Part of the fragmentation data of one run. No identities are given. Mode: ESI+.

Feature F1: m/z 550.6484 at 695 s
62.079 8%, 226.261 6%, 226.951 11%,
243.939 6%, 256.255 11%, 260.027 7%,
276.172 7%, 298.305 9%, 298.345 7%,
338.372 7%, 381.285 7%, 422.433 7%,
469.321 6%, 479.342 6%, 482.269 8%,
482.323 7%, 485.273 7%, 502.661 6%,
503.241 11%, 505.699 6%, 508.543 100%,
509.381 7%, 509.545 38%, 524.826 6%,
532.514 7%, 547.398 7%, 548.351 7%,
548.576 11%

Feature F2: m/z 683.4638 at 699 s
158.961 41%, 171.116 39%, 183.142 39%,
190.083 34%, 243.174 100%, 263.123 37%,
297.295 38%, 301.213 36%, 313.209 39%,
315.198 34%, 343.904 37%, 352.867 34%,
362.925 48%, 379.910 35%, 396.310 36%,
498.771 35%, 503.266 43%, 546.747 39%,
550.253 47%, 580.426 38%, 607.416 39%,
624.864 34%, 642.095 38%, 642.938 34%,
667.535 44%, 668.433 36%, 681.456 39%,
681.664 39%

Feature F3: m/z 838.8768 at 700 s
158.963 23%, 200.953 7%, 209.041 7%,
226.950 100%, 228.900 7%, 265.963 13%,
283.188 6%, 292.188 7%, 294.938 12%,
362.927 13%, 381.099 8%, 430.917 55%,
437.202 8%, 451.933 7%, 496.344 8%,
498.899 13%, 566.894 47%, 567.905 6%,
583.438 6%, 585.184 7%, 585.469 7%,
634.879 30%, 636.898 7%, 683.950 9%,
702.868 29%, 704.859 8%, 770.848 14%,
790.737 7%

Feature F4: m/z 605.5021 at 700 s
129.985 45%, 158.965 55%, 168.063 56%,
173.093 49%, 185.135 52%, 191.177 45%,
200.952 59%, 214.151 58%, 226.947 96%,
232.131 55%, 237.133 48%, 243.871 59%,
265.965 71%, 266.999 55%, 284.291 52%,
291.190 45%, 300.986 48%, 325.055 57%,
336.927 45%, 401.944 49%, 403.842 46%,
430.914 64%, 508.555 82%, 510.855 46%,
569.376 55%, 603.394 59%, 603.503 48%,
603.513 100%

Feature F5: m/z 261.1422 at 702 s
76.928 61%, 187.054 62%, 259.112 78%,
259.279 100%

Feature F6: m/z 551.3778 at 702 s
134.087 8%, 155.067 9%, 208.141 9%,
226.245 8%, 226.949 9%, 228.945 8%,
256.261 14%, 257.261 7%, 276.142 8%,
282.311 12%, 294.259 8%, 298.315 7%,
313.194 7%, 316.316 7%, 463.761 8%,
481.256 16%, 483.345 9%, 497.545 7%,
506.486 10%, 508.543 100%, 509.548 23%,
510.539 13%, 511.546 8%, 533.367 7%,
534.576 8%, 548.479 10%, 548.612 11%,
549.306 9%

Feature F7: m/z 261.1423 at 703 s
142.066 93%, 259.010 85%, 259.119 80%,
259.167 100%

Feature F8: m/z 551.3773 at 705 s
153.087 10%, 189.083 10%, 226.951 10%,
226.985 8%, 253.167 7%, 268.301 9%,
270.311 8%, 282.319 11%, 283.320 9%,
294.185 9%, 294.951 9%, 298.354 9%,
303.266 8%, 312.327 9%, 317.320 8%,
413.192 10%, 464.525 8%, 481.261 20%,
492.562 8%, 508.543 100%, 509.550 13%,
510.567 13%, 515.902 11%, 548.336 9%,
548.446 9%, 549.257 8%, 549.352 12%,
549.385 14%

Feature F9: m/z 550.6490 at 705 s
108.080 12%, 171.054 12%, 184.138 12%,
209.180 12%, 226.952 20%, 227.266 15%,
245.098 14%, 251.230 12%, 254.290 13%,
256.263 18%, 298.306 12%, 298.365 12%,
331.268 12%, 347.302 12%, 370.004 13%,
401.934 13%, 455.775 12%, 481.269 22%,
482.263 15%, 482.958 12%, 483.387 12%,
503.220 12%, 508.543 100%, 509.551 38%,
535.565 14%, 547.340 13%, 547.486 15%,
548.851 14%

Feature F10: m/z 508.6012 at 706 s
102.091 32%, 129.983 54%, 186.082 37%,
226.949 62%, 250.136 41%, 256.262 100%,
256.297 58%, 257.265 72%, 265.956 43%,
270.312 94%, 271.155 38%, 284.294 68%,
302.982 42%, 304.897 34%, 311.929 37%,
339.003 35%, 371.160 54%, 372.166 53%,
373.199 33%, 437.233 55%, 438.236 35%,
439.153 43%, 463.785 35%, 469.333 36%,
504.436 36%, 505.409 35%, 505.835 37%,
506.564 79%

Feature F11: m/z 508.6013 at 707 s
102.093 30%, 129.988 30%, 144.140 32%,
156.076 27%, 158.961 30%, 210.980 33%,
226.950 58%, 254.270 30%, 256.265 58%,
257.272 27%, 258.269 27%, 270.318 27%,
280.173 28%, 284.292 75%, 309.094 34%,
369.969 27%, 371.159 30%, 372.965 28%,
415.756 28%, 441.297 54%, 442.293 46%,
443.293 32%, 454.730 27%, 505.307 34%,
505.839 31%, 506.317 28%, 506.379 27%,
506.565 100%

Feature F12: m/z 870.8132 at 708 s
80.109 9%, 158.962 10%, 200.952 12%,
226.951 100%, 227.956 16%, 243.943 8%,
265.969 9%, 287.995 8%, 320.856 8%,
326.058 10%, 362.929 10%, 430.918 21%,
438.495 9%, 440.248 8%, 455.342 9%,
498.893 14%, 517.073 9%, 533.420 10%,
537.491 9%, 566.902 32%, 593.316 9%,
614.567 10%, 634.893 13%, 661.119 11%,
802.795 10%, 826.848 9%, 846.976 8%,
867.830 9%

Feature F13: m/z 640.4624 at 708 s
146.116 36%, 177.987 32%, 200.953 40%,
202.145 52%, 226.955 100%, 255.230 33%,
281.290 35%, 283.259 51%, 289.124 31%,
310.304 32%, 311.336 33%, 327.180 35%,
358.265 34%, 362.925 50%, 371.163 43%,
380.028 38%, 387.216 45%, 390.855 32%,
430.909 39%, 482.516 39%, 566.906 36%,
569.313 53%, 586.342 41%, 635.479 33%,
637.316 35%, 637.386 38%, 637.504 49%,
638.306 32%

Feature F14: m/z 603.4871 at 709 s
107.973 19%, 108.078 17%, 109.109 24%,
123.047 19%, 191.183 24%, 207.101 36%,
217.100 18%, 226.955 100%, 265.140 18%,
265.968 61%, 284.293 18%, 291.194 34%,
293.210 22%, 314.268 20%, 329.239 20%,
347.218 22%, 362.930 33%, 401.941 37%,
448.274 19%, 466.529 18%, 469.920 29%,
533.394 23%, 545.309 24%, 545.425 19%,
588.644 19%, 601.458 25%, 601.516 30%,
601.576 19%

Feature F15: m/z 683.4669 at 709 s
164.926 62%, 226.953 96%, 241.194 56%,
243.943 60%, 258.954 59%, 284.262 55%,
305.173 64%, 310.925 59%, 315.168 59%,
315.815 59%, 343.175 66%, 346.013 58%,
350.242 60%, 354.355 56%, 354.820 58%,
362.933 100%, 379.919 56%, 381.357 55%,
410.857 63%, 430.905 84%, 447.456 60%,
475.261 59%, 494.813 56%, 503.305 58%,
511.388 55%, 634.883 66%, 679.452 66%,
681.940 58%

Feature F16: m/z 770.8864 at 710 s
91.978 8%, 129.988 8%, 131.161 7%,
133.087 7%, 156.995 9%, 158.964 24%,
166.062 8%, 226.952 100%, 227.951 10%,
228.961 7%, 259.111 9%, 290.212 8%,
329.239 8%, 362.927 41%, 430.914 29%,
469.197 8%, 485.143 8%, 494.552 6%,
495.273 7%, 498.901 31%, 499.906 9%,
501.057 7%, 566.892 24%, 634.865 18%,
636.473 7%, 636.880 10%, 671.403 8%,
702.465 12%

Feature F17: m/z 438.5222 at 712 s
64.001 71%, 119.999 73%, 146.125 73%,
168.954 61%, 214.253 88%, 215.250 66%,
268.298 71%, 282.325 59%, 371.170 71%,
393.353 73%, 406.210 86%, 419.273 69%,
426.509 63%, 436.235 85%, 436.307 63%,
436.422 59%, 436.663 100%

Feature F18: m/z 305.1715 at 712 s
179.063 73%, 194.008 73%, 204.107 71%,
207.141 60%, 235.127 60%, 263.834 62%,
303.096 95%, 303.143 100%

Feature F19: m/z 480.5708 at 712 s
131.163 42%, 161.134 36%, 177.106 42%,
206.866 36%, 214.247 41%, 243.949 87%,
256.299 43%, 390.783 48%, 420.231 44%,
439.154 45%, 441.300 100%, 477.236 35%,
478.303 34%

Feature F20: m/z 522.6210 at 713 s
69.980 18%, 153.113 19%, 184.887 35%,
226.952 29%, 247.091 19%, 252.881 20%,
256.253 19%, 270.272 18%, 270.311 84%,
271.315 29%, 320.861 31%, 362.927 20%,
435.265 20%, 454.829 19%, 455.316 22%,
456.559 19%, 456.869 23%, 480.522 19%,
485.798 22%, 490.291 19%, 491.539 19%,
495.266 19%, 519.268 23%, 519.305 27%,
519.361 19%, 520.580 100%, 520.679 20%,
521.083 22%

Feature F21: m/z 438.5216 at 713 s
159.852 65%, 245.068 71%, 310.351 75%,
371.151 100%, 406.918 67%, 433.030 64%,
436.391 65%

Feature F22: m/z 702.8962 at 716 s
158.963 20%, 185.835 5%, 226.950 69%,
235.127 5%, 239.234 5%, 294.943 9%,
295.938 6%, 329.198 5%, 361.239 5%,
362.925 63%, 394.668 7%, 430.913 100%,
431.913 22%, 440.731 6%, 469.918 5%,
498.902 20%, 499.895 6%, 566.884 55%,
571.386 7%, 619.544 5%, 633.427 6%,
659.282 5%, 698.487 5%, 698.972 6%,
699.482 14%, 700.002 10%, 700.494 5%,
701.395 16%

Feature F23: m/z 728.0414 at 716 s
90.975 29%, 158.963 29%, 165.088 37%,
192.111 29%, 200.955 42%, 226.951 48%,
242.930 29%, 252.880 59%, 265.956 35%,
294.297 29%, 320.865 45%, 362.915 66%,
375.389 33%, 397.246 33%, 431.372 29%,
446.331 29%, 466.819 29%, 498.885 32%,
524.817 29%, 554.365 38%, 660.799 52%,
685.433 100%, 686.437 100%, 687.438 40%,
725.336 31%, 725.482 36%, 726.061 34%,
726.119 32%

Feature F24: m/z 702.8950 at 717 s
158.965 15%, 159.971 9%, 163.118 8%,
184.079 8%, 226.951 40%, 227.957 20%,
230.962 7%, 254.871 7%, 265.963 16%,
294.938 12%, 328.669 7%, 362.928 41%,
404.992 7%, 430.914 100%, 431.914 16%,
454.035 8%, 470.953 7%, 474.389 7%,
498.899 26%, 566.891 13%, 584.387 7%,
607.390 7%, 634.869 9%, 634.947 8%,
698.983 11%, 699.486 9%, 699.787 8%,
701.386 9%

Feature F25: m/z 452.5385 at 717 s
160.980 65%, 177.109 54%, 184.884 49%,
190.974 51%, 191.056 68%, 242.295 51%,
252.860 49%, 318.100 60%, 335.680 64%,
339.256 53%, 351.196 76%, 369.116 75%,
378.307 56%, 381.799 49%, 383.251 49%,
385.237 61%, 388.858 61%, 397.196 71%,
407.350 58%, 413.264 57%, 421.212 51%,
449.310 60%, 449.880 51%, 450.217 67%,
450.262 50%, 450.395 100%

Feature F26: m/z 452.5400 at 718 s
158.966 80%, 181.120 80%, 215.084 73%,
216.915 83%, 228.266 80%, 238.079 64%,
242.282 61%, 256.299 61%, 289.128 64%,
294.978 63%, 305.979 61%, 316.969 63%,
332.069 64%, 337.158 63%, 362.913 80%,
371.163 95%, 381.263 59%, 382.297 63%,
385.283 75%, 387.169 59%, 387.212 78%,
408.337 66%, 411.002 75%, 413.264 66%,
427.188 100%, 430.911 59%, 450.193 75%

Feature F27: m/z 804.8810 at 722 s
122.095 29%, 123.101 10%, 158.966 10%,
166.195 9%, 203.059 14%, 226.949 100%,
265.952 12%, 301.189 9%, 333.950 10%,
362.921 34%, 364.335 8%, 400.899 9%,
430.913 32%, 431.914 13%, 433.358 11%,
441.262 11%, 466.827 12%, 498.886 17%,
498.917 12%, 556.808 9%, 566.892 10%,
604.419 9%, 619.845 9%, 667.714 9%,
673.889 9%, 735.438 11%, 737.512 10%,
801.723 12%

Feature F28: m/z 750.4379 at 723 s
72.993 6%, 158.961 10%, 176.027 6%,
216.921 8%, 226.949 14%, 253.886 8%,
256.956 7%, 257.058 6%, 294.171 7%,
294.957 6%, 323.139 8%, 362.927 6%,
430.919 13%, 436.306 6%, 447.900 6%,
476.196 7%, 567.896 6%, 610.424 6%,
635.874 8%, 693.349 10%, 695.336 7%,
709.384 100%, 710.381 33%, 711.382 51%,
712.392 16%, 712.478 8%, 713.396 10%,
747.563 6%

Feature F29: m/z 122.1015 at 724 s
71.025 15%, 84.901 18%, 88.867 14%,
92.045 14%, 93.054 16%, 94.063 17%,
105.953 14%, 106.067 43%, 107.071 100%

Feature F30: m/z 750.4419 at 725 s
226.954 14%, 228.156 5%, 230.929 5%,
262.034 5%, 285.969 6%, 362.924 5%,
420.228 5%, 430.911 8%, 453.331 4%,
485.529 5%, 495.583 6%, 570.884 6%,
605.904 5%, 608.823 5%, 653.317 11%,
694.348 7%, 695.349 5%, 709.382 100%,
710.388 47%, 711.377 58%, 712.387 30%,
714.385 5%, 746.848 8%, 747.850 7%,
748.326 4%, 748.501 5%, 748.647 4%,
748.846 6%

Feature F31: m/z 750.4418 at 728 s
693.342 4%, 709.377 100%, 710.379 47%,
711.376 38%, 712.378 14%

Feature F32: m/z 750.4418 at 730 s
709.380 100%, 710.383 48%, 711.380 53%,
712.383 20%

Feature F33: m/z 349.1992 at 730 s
145.001 48%, 158.968 53%, 160.137 52%,
163.044 55%, 165.127 44%, 180.844 42%,
222.125 44%, 261.782 42%, 347.089 52%,
347.161 73%, 347.197 47%, 347.260 100%

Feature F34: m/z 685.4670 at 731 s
149.041 13%, 165.094 12%, 210.905 15%,
216.933 16%, 221.098 14%, 223.132 14%,
226.953 35%, 256.959 12%, 269.176 16%,
271.021 13%, 281.006 14%, 346.108 12%,
361.036 14%, 362.927 18%, 430.085 14%,
496.273 15%, 497.270 18%, 503.050 12%,
520.591 17%, 539.667 12%, 546.448 13%,
567.745 16%, 588.599 12%, 619.456 21%,
667.510 14%, 681.596 12%, 683.434 100%,
683.627 17%

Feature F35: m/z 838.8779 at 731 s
115.114 9%, 156.985 8%, 158.963 23%,
173.078 14%, 200.950 8%, 223.037 8%,
226.951 100%, 227.950 11%, 246.224 8%,
280.239 10%, 291.194 13%, 320.223 8%,
320.871 8%, 325.071 9%, 362.927 24%,
369.284 9%, 370.234 8%, 397.327 8%,
430.916 33%, 463.275 8%, 566.484 8%,
566.891 48%, 571.469 8%, 634.880 14%,
634.932 10%, 702.865 31%, 702.934 10%,
770.848 16%

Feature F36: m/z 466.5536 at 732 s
92.987 29%, 109.098 28%, 142.145 29%,
158.969 52%, 182.067 45%, 197.980 33%,
200.104 40%, 226.951 37%, 236.947 34%,
242.245 26%, 257.090 29%, 264.919 27%,
265.959 24%, 273.089 25%, 287.820 30%,
337.159 27%, 351.218 27%, 384.105 45%,
401.232 27%, 411.175 25%, 424.125 45%,
432.346 28%, 445.127 26%, 463.275 32%,
463.776 100%, 464.266 30%, 464.508 27%,
464.782 49%

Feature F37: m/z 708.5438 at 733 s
226.951 5%, 383.144 4%, 439.204 19%,
440.209 7%, 495.267 100%, 496.272 30%,
497.273 10%, 551.330 52%, 552.332 21%,
553.326 5%, 607.390 18%, 608.392 9%,
663.456 70%, 664.456 29%, 665.457 8%

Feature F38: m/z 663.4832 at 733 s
158.964 14%, 183.140 14%, 226.950 33%,
235.128 16%, 283.269 14%, 291.077 18%,
311.295 17%, 327.078 15%, 334.693 17%,
362.925 33%, 383.139 30%, 390.253 14%,
439.202 73%, 440.204 36%, 456.828 13%,
495.267 100%, 496.268 44%, 530.841 17%,
551.324 15%, 552.338 20%, 591.510 14%,
592.500 16%, 595.369 18%, 607.393 44%,
608.386 18%, 609.398 13%, 610.435 14%,
661.436 14%

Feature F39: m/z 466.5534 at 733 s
127.147 34%, 158.972 51%, 216.087 30%,
226.951 56%, 242.286 67%, 265.961 33%,
270.317 43%, 287.148 41%, 331.189 34%,
355.326 39%, 395.211 32%, 401.264 45%,
463.284 36%, 463.786 46%, 464.289 100%,
464.517 27%

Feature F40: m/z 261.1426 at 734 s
187.064 55%, 200.118 59%, 214.143 54%,
259.024 100%, 259.114 75%, 259.221 51%,
259.283 42%

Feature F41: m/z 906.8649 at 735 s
226.950 100%, 241.105 16%, 241.172 24%,
243.079 13%, 244.166 10%, 245.100 47%,
247.098 9%, 297.279 10%, 362.928 24%,
363.927 12%, 430.920 25%, 450.775 10%,
487.504 11%, 498.911 10%, 499.396 10%,
566.898 20%, 606.264 10%, 629.225 10%,
634.882 15%, 685.419 20%, 702.858 44%,
703.782 10%, 770.850 23%, 771.847 14%,
804.261 9%, 902.563 14%, 903.562 23%,
904.566 19%

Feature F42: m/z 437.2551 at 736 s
156.088 38%, 184.892 42%, 252.876 46%,
349.184 43%, 361.266 41%, 369.146 44%,
369.188 38%, 371.160 30%, 376.196 45%,
381.165 41%, 402.221 38%, 435.208 48%,
435.321 100%, 435.704 44%

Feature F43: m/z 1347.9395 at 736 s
226.950 20%, 311.961 6%, 430.905 11%,
432.929 6%, 526.940 8%, 566.897 6%,
594.043 6%, 634.885 14%, 636.853 6%,
680.951 6%, 685.435 100%, 685.523 5%,
686.436 52%, 686.529 5%, 687.056 10%,
687.441 29%, 688.972 7%, 689.447 6%,
703.851 5%, 828.810 5%, 880.613 6%,
905.724 6%, 906.851 6%, 907.504 5%,
915.333 8%, 1137.120 6%, 1178.762 6%,
1246.789 6%

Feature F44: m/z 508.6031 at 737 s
103.081 75%, 159.002 95%, 159.867 76%,
171.051 95%, 199.137 66%, 227.004 98%,
244.008 81%, 256.319 71%, 260.923 66%,
284.354 78%, 305.048 66%, 380.004 68%,
439.249 64%, 441.407 100%, 442.408 61%,
453.323 71%, 505.676 61%, 506.442 68%,
506.677 92%, 506.912 80%

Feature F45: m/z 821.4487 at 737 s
157.123 7%, 160.154 8%, 162.166 8%,
227.007 22%, 228.006 8%, 255.009 8%,
280.058 9%, 295.006 9%, 337.003 7%,
363.022 10%, 419.384 8%, 431.025 12%,
485.897 8%, 488.423 7%, 488.938 7%,
492.894 7%, 499.035 11%, 502.383 11%,
584.972 7%, 646.717 8%, 685.605 100%,
686.607 36%, 687.606 16%, 726.645 7%,
753.626 7%, 817.709 13%, 819.660 9%,
819.799 9%

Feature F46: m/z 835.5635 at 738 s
159.004 15%, 173.120 100%, 173.172 9%,
175.167 10%, 176.174 8%, 177.181 7%,
178.195 8%, 227.006 85%, 295.008 7%,
306.255 9%, 363.018 27%, 430.822 10%,
431.023 40%, 431.082 7%, 474.040 8%,
481.414 8%, 499.025 10%, 557.172 7%,
567.030 27%, 635.039 8%, 635.087 8%,
637.055 8%, 685.601 11%, 696.328 10%,
703.039 27%, 709.569 8%, 771.022 8%,
771.658 10%

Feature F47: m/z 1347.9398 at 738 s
102.116 7%, 141.106 6%, 227.006 33%,
357.012 7%, 380.012 6%, 381.313 7%,
422.999 6%, 426.116 7%, 431.024 5%,
491.097 6%, 635.052 14%, 637.024 5%,
685.601 100%, 686.609 56%, 687.608 11%,
703.060 6%, 771.039 6%, 892.938 6%,
907.049 9%, 918.927 5%, 975.028 10%,
979.121 7%, 1016.550 10%, 1028.848 5%,
1150.081 5%, 1196.103 5%, 1269.575 7%,
1280.884 6%

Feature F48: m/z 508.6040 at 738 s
133.120 53%, 147.108 40%, 158.997 45%,
172.107 48%, 227.004 50%, 228.285 51%,
243.998 46%, 256.113 43%, 271.041 50%,
275.853 42%, 287.218 40%, 317.273 47%,
363.017 64%, 373.052 41%, 373.244 43%,
406.911 43%, 421.324 43%, 437.340 100%,
455.126 55%, 461.171 42%, 469.440 41%,
505.456 73%, 506.404 39%, 506.703 49%,
508.608 61%

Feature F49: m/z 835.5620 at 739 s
117.957 5%, 159.001 18%, 173.121 41%,
174.122 20%, 176.189 8%, 177.185 7%,
198.021 6%, 223.050 5%, 227.008 100%,
245.207 6%, 266.028 7%, 307.916 7%,
334.039 6%, 363.016 9%, 380.012 6%,
431.020 18%, 485.217 7%, 494.721 7%,
499.016 14%, 563.618 7%, 567.028 24%,
583.574 6%, 635.031 15%, 703.036 29%,
765.760 6%, 771.023 7%, 771.673 10%,
833.484 6%

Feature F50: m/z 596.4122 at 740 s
90.975 22%, 158.964 48%, 184.881 19%,
189.083 24%, 226.249 18%, 226.949 100%,
254.287 18%, 261.135 19%, 282.315 26%,
294.936 36%, 340.355 24%, 354.387 20%,
362.920 20%, 366.066 21%, 430.903 23%,
469.229 21%, 470.766 24%, 482.504 20%,
494.559 32%, 526.268 22%, 526.318 21%,
553.550 20%, 553.896 28%, 556.475 20%,
566.886 24%, 567.335 21%, 571.377 22%,
594.391 26%

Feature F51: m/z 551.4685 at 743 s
97.050 57%, 172.073 45%, 226.948 51%,
228.229 37%, 274.145 39%, 282.319 86%,
284.287 37%, 310.317 37%, 425.218 38%,
441.312 38%, 466.234 37%, 481.255 100%,
482.280 58%, 482.532 41%, 492.533 47%,
508.042 38%, 508.535 70%, 509.531 46%,
513.403 39%, 520.583 40%, 533.431 45%,
548.331 48%, 548.567 73%, 548.830 43%,
549.217 43%, 549.303 46%, 549.372 41%,
549.577 40%

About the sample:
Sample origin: Cyanobacteria
Mass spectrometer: maXis
Preparation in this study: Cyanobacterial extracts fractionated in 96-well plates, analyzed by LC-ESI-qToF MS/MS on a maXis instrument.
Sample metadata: method: LC-ESI-qToF MS/MS, maXis
Title: Cyanobacteria
Accession: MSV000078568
